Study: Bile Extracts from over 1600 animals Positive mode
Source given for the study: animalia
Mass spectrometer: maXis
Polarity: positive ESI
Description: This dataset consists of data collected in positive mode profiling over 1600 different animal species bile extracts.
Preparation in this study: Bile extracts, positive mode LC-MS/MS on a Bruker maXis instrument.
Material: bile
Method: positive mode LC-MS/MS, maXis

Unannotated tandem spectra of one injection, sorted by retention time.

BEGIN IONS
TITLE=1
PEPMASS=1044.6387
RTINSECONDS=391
594.3032 5
919.6296 100
920.6328 65
921.6301 16
1026.6277 4
END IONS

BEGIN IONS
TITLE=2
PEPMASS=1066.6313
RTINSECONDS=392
255.2136 3
455.3097 3
560.3160 2
631.3880 2
919.6253 5
920.6241 8
921.5896 2
921.6437 2
1060.6113 5
1061.6285 2
1062.5898 3
1063.5791 2
1064.6215 6
1066.6323 100
END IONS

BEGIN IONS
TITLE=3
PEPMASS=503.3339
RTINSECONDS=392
161.1402 6
175.1151 6
199.1523 9
211.1430 8
223.1429 6
251.1777 8
253.1984 13
254.1941 6
255.2077 14
283.2372 13
377.2633 6
395.2611 7
396.2992 8
503.3345 100
END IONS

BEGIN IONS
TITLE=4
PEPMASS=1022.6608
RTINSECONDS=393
238.0760 19
253.1956 45
255.2109 41
271.2055 39
377.2839 18
395.2935 57
396.2966 19
413.3030 30
502.2968 100
503.3015 31
520.3077 46
538.3188 32
556.3300 34
574.3402 27
END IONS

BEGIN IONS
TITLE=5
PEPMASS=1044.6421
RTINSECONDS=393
919.6281 100
920.6308 56
921.6340 19
END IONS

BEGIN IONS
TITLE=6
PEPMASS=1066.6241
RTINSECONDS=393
631.3882 4
632.3851 3
919.5632 2
919.6432 4
920.6377 6
921.6191 3
921.6680 2
1060.5695 3
1060.6292 3
1062.6367 5
1063.5598 2
1064.5708 3
1064.6356 4
1066.6244 100
END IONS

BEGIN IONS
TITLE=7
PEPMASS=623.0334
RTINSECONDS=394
331.9532 15
351.9509 8
353.9611 10
393.9709 29
413.9751 15
415.9716 18
455.9893 27
457.9876 9
475.9902 20
477.9876 39
540.0054 100
541.0084 14
558.0150 34
623.0312 85
END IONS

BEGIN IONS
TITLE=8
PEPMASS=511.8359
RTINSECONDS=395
104.1081 36
126.0219 31
184.0736 25
211.1476 29
253.1900 92
254.1982 32
255.2126 97
271.2019 46
283.2360 40
377.2843 67
395.2940 100
396.3019 28
413.3089 37
502.2892 54
END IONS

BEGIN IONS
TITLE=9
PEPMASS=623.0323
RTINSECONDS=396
289.9427 10
331.9504 15
351.9540 9
353.9587 10
393.9690 28
413.9760 19
415.9714 17
455.9855 24
475.9977 30
477.9906 51
540.0060 100
541.0075 16
558.0210 33
623.0309 95
END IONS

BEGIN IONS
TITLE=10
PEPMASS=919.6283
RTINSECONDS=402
104.1070 4
135.0023 4
184.0750 3
200.9417 3
255.2126 4
256.2209 3
301.1428 17
395.2912 10
396.2992 3
453.3019 4
472.2953 3
644.0260 2
783.5619 4
919.6296 100
END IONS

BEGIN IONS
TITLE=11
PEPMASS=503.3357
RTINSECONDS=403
105.0749 8
145.1036 11
161.1405 8
173.1406 8
184.0750 7
217.1411 8
238.0607 8
255.2103 14
257.1988 6
379.2731 6
397.3064 11
486.4363 7
501.2972 6
503.3352 100
END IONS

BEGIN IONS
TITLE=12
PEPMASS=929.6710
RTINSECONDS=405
253.1946 29
255.2093 50
271.2051 37
273.2237 12
283.2408 25
377.2798 11
395.2929 60
396.2919 17
409.3097 100
410.3096 24
413.3046 31
427.3212 30
428.3237 11
839.6191 12
END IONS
